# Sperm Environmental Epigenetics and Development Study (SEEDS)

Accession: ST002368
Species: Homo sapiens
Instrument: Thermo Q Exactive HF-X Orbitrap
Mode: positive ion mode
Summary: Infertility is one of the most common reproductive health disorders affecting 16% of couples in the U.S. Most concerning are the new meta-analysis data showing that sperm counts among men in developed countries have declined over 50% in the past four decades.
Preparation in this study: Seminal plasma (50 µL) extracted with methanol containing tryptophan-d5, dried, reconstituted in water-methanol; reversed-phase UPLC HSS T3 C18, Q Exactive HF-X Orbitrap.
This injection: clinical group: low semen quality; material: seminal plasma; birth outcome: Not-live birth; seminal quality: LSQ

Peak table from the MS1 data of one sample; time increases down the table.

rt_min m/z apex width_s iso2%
10.58 236.072 9.4e6 6 -
10.58 214.090 5.6e6 5 -
10.61 211.131 7.6e5 9 -
10.64 737.719 1.7e7 5 -
10.64 317.211 1.4e7 5 -
10.64 299.201 7.4e6 5 -
10.64 391.179 2.4e6 5 -
10.64 273.185 5.7e5 16 -
10.64 349.198 5.1e5 8 -
10.66 351.214 3.4e6 5 -
10.66 116.984 1.3e6 25 -
10.66 144.138 1.1e6 5 -
10.69 498.285 6.0e6 8 -
10.69 139.070 4.6e5 30 -
10.71 225.110 2.7e6 6 -
10.71 141.127 4.0e5 196 -
10.74 817.432 9.9e6 5 -
10.74 353.232 9.1e5 13 -
10.77 84.960 8.3e6 14 -
10.77 724.109 3.3e5 22 -
10.79 120.979 1.5e7 134 -
10.79 182.024 1.2e7 17 -
10.79 97.101 8.6e5 43 -
10.79 167.050 4.2e5 306 -
10.79 164.989 4.1e5 51 -
10.79 198.007 3.7e5 282 -
10.82 317.211 5.3e6 6 -
10.82 299.200 4.8e6 6 -
10.82 498.285 3.7e6 5 -
10.82 391.179 2.2e6 5 -
10.82 135.081 5.5e5 10 -
10.85 221.115 1.2e6 6 -
10.85 428.333 5.0e5 25 -
10.85 115.112 3.6e5 47 -
10.90 163.988 9.4e6 24 -
10.90 167.023 3.0e6 421 -
10.90 237.110 8.5e5 8 -
10.90 163.112 8.1e5 6 -
10.90 151.112 4.3e5 41 -
10.93 241.141 4.1e6 8 -
10.93 209.115 2.8e6 8 -
10.93 500.301 2.6e6 5 -
10.93 187.133 1.5e6 8 -
10.93 209.151 1.1e6 6 -
10.93 181.049 4.5e5 13 -
10.98 475.281 9.3e5 11 -
10.98 367.209 8.7e5 6 -
10.98 151.075 7.0e5 6 -
10.98 145.050 4.5e5 38 -
10.98 223.998 4.3e5 353 -
11.01 134.118 1.6e7 30 -
11.01 84.960 9.2e6 58 -
11.01 236.162 3.2e6 6 -
11.01 268.188 3.2e6 6 -
11.01 139.055 2.4e6 313 -
11.01 214.180 2.2e6 6 -
11.01 168.008 2.0e6 333 -
11.01 163.076 8.6e5 19 -
11.01 116.989 3.4e5 13 -
11.03 120.979 1.7e7 31 -
11.03 168.980 1.4e7 35 -
11.03 163.988 9.7e6 14 -
11.03 161.012 3.1e6 339 -
11.03 245.985 1.8e6 235 -
11.03 260.001 1.2e6 295 -
11.03 208.003 5.9e5 352 -
11.03 279.156 4.7e5 10 -
11.03 177.993 4.1e5 364 -
11.03 171.979 4.0e5 391 -
11.03 141.003 3.3e5 93 -
11.06 179.104 3.6e6 6 -
11.06 139.112 2.4e6 562 -
11.06 157.123 1.4e6 9 -
11.11 197.115 2.1e6 5 -
11.11 163.112 1.3e6 6 -
11.14 261.110 8.6e6 8 -
11.14 155.030 5.4e6 375 -
11.14 121.017 1.9e6 372 -
11.14 241.954 9.6e5 262 -
11.14 164.978 7.1e5 393 -
11.14 152.071 3.8e5 256 -
11.16 182.024 1.3e7 32 -
11.16 237.146 7.1e6 6 -
11.16 127.035 6.6e6 229 -
11.16 227.975 1.1e6 281 -
11.19 245.078 4.4e6 9 -
11.19 169.120 9.2e5 9 -
11.19 427.325 7.4e5 10 -
11.19 179.068 3.3e5 219 -
11.21 164.991 3.6e5 17 -
11.24 149.017 5.3e5 30 -
11.27 349.199 1.5e7 6 -
11.27 132.958 1.1e7 8 -
11.27 399.214 3.0e6 8 -
11.27 209.153 1.8e6 5 -
11.27 251.125 6.5e5 13 -
11.27 249.146 5.6e5 14 -
11.29 351.214 1.1e7 5 -
11.29 213.146 6.8e6 6 -
11.32 239.125 1.4e6 6 -
